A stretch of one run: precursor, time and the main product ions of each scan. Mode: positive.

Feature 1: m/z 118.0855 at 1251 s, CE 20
strong (>30%): 118.0861

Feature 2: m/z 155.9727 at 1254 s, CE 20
strong (>30%): 98.9752

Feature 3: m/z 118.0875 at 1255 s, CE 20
strong (>30%): 118.0850

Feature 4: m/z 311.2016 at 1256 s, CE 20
strong (>30%): 311.1990

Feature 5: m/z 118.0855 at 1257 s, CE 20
strong (>30%): 118.0874

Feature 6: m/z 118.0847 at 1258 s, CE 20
strong (>30%): 118.0865

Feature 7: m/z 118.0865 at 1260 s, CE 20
strong (>30%): 118.0862

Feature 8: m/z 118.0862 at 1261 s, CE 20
strong (>30%): 118.0863

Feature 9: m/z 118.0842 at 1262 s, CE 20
strong (>30%): 118.0871

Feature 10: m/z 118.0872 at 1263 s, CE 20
strong (>30%): 118.0863

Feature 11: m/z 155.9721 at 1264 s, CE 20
strong (>30%): 98.9753

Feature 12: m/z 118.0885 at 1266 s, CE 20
strong (>30%): 118.0863

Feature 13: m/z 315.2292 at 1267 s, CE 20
strong (>30%): 315.2315

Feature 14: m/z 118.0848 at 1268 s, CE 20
strong (>30%): 118.0866

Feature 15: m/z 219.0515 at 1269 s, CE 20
strong (>30%): 98.9756 116.9858

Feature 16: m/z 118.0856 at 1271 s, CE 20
strong (>30%): 118.0861

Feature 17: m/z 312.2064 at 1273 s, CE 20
strong (>30%): 311.2010

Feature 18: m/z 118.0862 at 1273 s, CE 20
strong (>30%): 118.0863

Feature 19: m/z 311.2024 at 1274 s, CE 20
strong (>30%): 311.1991

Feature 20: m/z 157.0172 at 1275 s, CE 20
strong (>30%): 98.9756

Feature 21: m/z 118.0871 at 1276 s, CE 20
strong (>30%): 118.0868

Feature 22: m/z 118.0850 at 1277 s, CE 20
strong (>30%): 118.0862

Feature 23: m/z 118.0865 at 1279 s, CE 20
strong (>30%): 118.0862

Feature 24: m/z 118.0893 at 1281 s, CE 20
strong (>30%): 118.0867

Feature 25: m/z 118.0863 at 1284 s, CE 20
strong (>30%): 118.0861

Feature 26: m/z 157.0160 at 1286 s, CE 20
strong (>30%): 98.9758

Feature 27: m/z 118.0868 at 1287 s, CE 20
strong (>30%): 118.0863

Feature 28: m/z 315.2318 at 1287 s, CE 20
strong (>30%): 315.2314

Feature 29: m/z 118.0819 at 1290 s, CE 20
strong (>30%): 118.0856

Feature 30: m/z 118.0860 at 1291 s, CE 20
strong (>30%): 118.0852

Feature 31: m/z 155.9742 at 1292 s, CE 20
strong (>30%): 98.9755

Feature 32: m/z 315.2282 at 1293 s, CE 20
strong (>30%): 315.2327

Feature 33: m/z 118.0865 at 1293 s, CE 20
strong (>30%): 118.0861

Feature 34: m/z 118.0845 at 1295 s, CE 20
strong (>30%): 118.0871

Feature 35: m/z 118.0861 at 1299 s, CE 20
strong (>30%): 118.0862

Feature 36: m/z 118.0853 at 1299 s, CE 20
strong (>30%): 118.0860

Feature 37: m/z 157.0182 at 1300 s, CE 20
strong (>30%): 98.9754

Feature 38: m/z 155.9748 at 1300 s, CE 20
strong (>30%): 98.9753

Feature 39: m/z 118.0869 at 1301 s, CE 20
strong (>30%): 118.0866

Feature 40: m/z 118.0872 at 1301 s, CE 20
strong (>30%): 118.0871

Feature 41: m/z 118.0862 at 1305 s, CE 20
strong (>30%): 118.0862

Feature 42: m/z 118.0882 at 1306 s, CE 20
strong (>30%): 118.0865

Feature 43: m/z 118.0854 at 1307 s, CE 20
strong (>30%): 118.0862

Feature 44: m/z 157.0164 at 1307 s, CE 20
strong (>30%): 98.9757

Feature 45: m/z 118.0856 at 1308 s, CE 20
strong (>30%): 118.0865

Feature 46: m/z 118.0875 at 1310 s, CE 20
strong (>30%): 118.0868

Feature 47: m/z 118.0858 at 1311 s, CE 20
strong (>30%): 118.0867

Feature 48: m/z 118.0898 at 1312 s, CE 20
strong (>30%): 118.0876

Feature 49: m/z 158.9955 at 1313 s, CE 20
strong (>30%): 98.9752

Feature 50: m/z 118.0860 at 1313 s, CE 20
strong (>30%): 118.0872

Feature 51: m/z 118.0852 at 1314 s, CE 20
strong (>30%): 118.0862

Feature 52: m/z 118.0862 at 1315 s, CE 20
strong (>30%): 118.0867

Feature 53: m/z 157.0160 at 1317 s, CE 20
strong (>30%): 98.9757

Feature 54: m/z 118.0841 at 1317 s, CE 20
strong (>30%): 118.0865

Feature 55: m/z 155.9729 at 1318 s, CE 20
strong (>30%): 98.9758

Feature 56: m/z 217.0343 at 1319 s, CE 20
strong (>30%): 98.9760 116.9859

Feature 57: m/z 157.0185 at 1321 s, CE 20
strong (>30%): 98.9760

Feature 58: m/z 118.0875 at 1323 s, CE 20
strong (>30%): 118.0868

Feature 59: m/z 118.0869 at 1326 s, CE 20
strong (>30%): 118.0863

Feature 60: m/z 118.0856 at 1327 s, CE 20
strong (>30%): 118.0875

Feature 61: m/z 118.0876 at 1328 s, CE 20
strong (>30%): 118.0872

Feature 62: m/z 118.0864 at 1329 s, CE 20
strong (>30%): 118.0868

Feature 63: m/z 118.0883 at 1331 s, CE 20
strong (>30%): 118.0864

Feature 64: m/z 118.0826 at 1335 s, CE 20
strong (>30%): 118.0864

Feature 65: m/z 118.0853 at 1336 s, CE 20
strong (>30%): 118.0863

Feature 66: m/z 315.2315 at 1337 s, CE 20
strong (>30%): 315.2325

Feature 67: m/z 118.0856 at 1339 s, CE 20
strong (>30%): 118.0860

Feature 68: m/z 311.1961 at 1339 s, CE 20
strong (>30%): 311.2010

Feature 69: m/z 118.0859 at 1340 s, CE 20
strong (>30%): 118.0863

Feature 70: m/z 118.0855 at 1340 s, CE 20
strong (>30%): 118.0860

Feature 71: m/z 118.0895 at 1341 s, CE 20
strong (>30%): 118.0864

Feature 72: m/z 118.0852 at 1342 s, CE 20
strong (>30%): 118.0866

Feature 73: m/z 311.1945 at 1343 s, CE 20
strong (>30%): 311.2007

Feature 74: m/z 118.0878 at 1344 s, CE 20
strong (>30%): 118.0860

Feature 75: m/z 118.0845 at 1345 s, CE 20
strong (>30%): 118.0863

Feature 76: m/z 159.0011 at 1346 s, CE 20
strong (>30%): 98.9763

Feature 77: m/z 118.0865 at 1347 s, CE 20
strong (>30%): 118.0866

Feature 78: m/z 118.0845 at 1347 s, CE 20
strong (>30%): 118.0859

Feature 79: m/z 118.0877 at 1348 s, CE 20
strong (>30%): 118.0862

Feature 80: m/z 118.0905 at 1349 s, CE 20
strong (>30%): 118.0871

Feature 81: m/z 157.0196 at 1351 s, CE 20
strong (>30%): 98.9768

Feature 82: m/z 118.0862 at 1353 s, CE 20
strong (>30%): 118.0864

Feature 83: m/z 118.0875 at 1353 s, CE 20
strong (>30%): 118.0864

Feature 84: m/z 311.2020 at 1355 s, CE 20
strong (>30%): 311.1996 223.1116

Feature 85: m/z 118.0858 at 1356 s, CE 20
strong (>30%): 118.0858

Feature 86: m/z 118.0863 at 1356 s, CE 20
strong (>30%): 118.0862

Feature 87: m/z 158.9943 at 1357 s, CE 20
strong (>30%): 98.9753 116.9865

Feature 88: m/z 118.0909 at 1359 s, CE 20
strong (>30%): 118.0856

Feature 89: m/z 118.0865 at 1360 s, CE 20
strong (>30%): 118.0872

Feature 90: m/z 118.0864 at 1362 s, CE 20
strong (>30%): 118.0864

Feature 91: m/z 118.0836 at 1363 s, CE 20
strong (>30%): 118.0871

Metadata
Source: Homo sapiens
Instrument: Bruker Impact II QqTOF
Preparation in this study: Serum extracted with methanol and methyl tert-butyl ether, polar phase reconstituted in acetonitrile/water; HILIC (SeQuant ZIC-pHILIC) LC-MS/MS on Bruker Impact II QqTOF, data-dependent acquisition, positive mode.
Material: serum
Method: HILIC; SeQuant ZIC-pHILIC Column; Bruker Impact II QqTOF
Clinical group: compensated NAFLD-related cirrhosis
Sample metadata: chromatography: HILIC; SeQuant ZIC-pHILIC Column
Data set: Cirrhosis-related metabolomics study
Accession: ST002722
